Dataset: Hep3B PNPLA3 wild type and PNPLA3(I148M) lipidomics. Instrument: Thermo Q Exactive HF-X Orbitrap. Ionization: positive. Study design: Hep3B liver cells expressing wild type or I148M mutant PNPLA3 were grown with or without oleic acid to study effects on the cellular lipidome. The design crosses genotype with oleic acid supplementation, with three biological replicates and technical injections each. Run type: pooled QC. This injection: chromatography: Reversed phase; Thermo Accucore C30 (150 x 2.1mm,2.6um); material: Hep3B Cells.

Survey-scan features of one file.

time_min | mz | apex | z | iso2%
0.96 | 301.1619 | 7.7e5 | - | -
0.96 | 265.1407 | 6.8e5 | - | -
0.96 | 309.2266 | 6.6e5 | - | -
0.97 | 251.1852 | 3.8e6 | 1 | -
0.97 | 315.0836 | 2.7e6 | 1 | 6
0.97 | 263.2003 | 2.6e6 | 1 | -
0.97 | 315.1775 | 2.3e6 | 1 | 19
0.97 | 285.1305 | 1.4e6 | 1 | -
0.97 | 575.2304 | 1.2e6 | 1 | -
0.97 | 269.1357 | 1.2e6 | - | -
0.97 | 244.1906 | 1.1e6 | - | -
0.97 | 203.0913 | 1.0e6 | - | -
0.97 | 254.1360 | 9.7e5 | - | -
0.97 | 252.1803 | 9.0e5 | - | -
0.97 | 293.1955 | 8.7e5 | - | -
0.97 | 235.1538 | 8.6e5 | - | -
0.97 | 340.1363 | 7.9e5 | 1 | -
0.97 | 308.2580 | 7.6e5 | - | -
0.97 | 439.3524 | 7.1e5 | 1 | -
0.97 | 448.2326 | 6.9e5 | 1 | -
0.97 | 431.2058 | 6.5e5 | 1 | -
0.97 | 309.1669 | 6.3e5 | - | -
0.97 | 282.2039 | 5.6e5 | - | -
0.99 | 277.1279 | 7.8e6 | 1 | -
0.99 | 294.1544 | 5.9e6 | 1 | -
0.99 | 207.1590 | 5.5e6 | 1 | 11
0.99 | 224.1854 | 3.6e6 | 1 | 24
0.99 | 225.1385 | 1.9e6 | 1 | -
0.99 | 208.1694 | 8.8e5 | 1 | 72
0.99 | 280.1754 | 8.3e5 | - | -
0.99 | 321.1656 | 7.5e5 | - | -
0.99 | 263.1486 | 5.9e5 | - | -
0.99 | 308.2064 | 5.7e5 | - | -
0.99 | 251.1629 | 5.5e5 | - | -
1.00 | 250.1775 | 1.5e6 | - | -
1.00 | 232.1330 | 1.2e6 | 1 | -
1.00 | 214.1800 | 9.3e5 | 1 | -
1.00 | 429.1905 | 7.6e5 | - | -
1.00 | 310.2221 | 7.4e5 | - | -
1.00 | 268.2116 | 6.2e5 | - | -
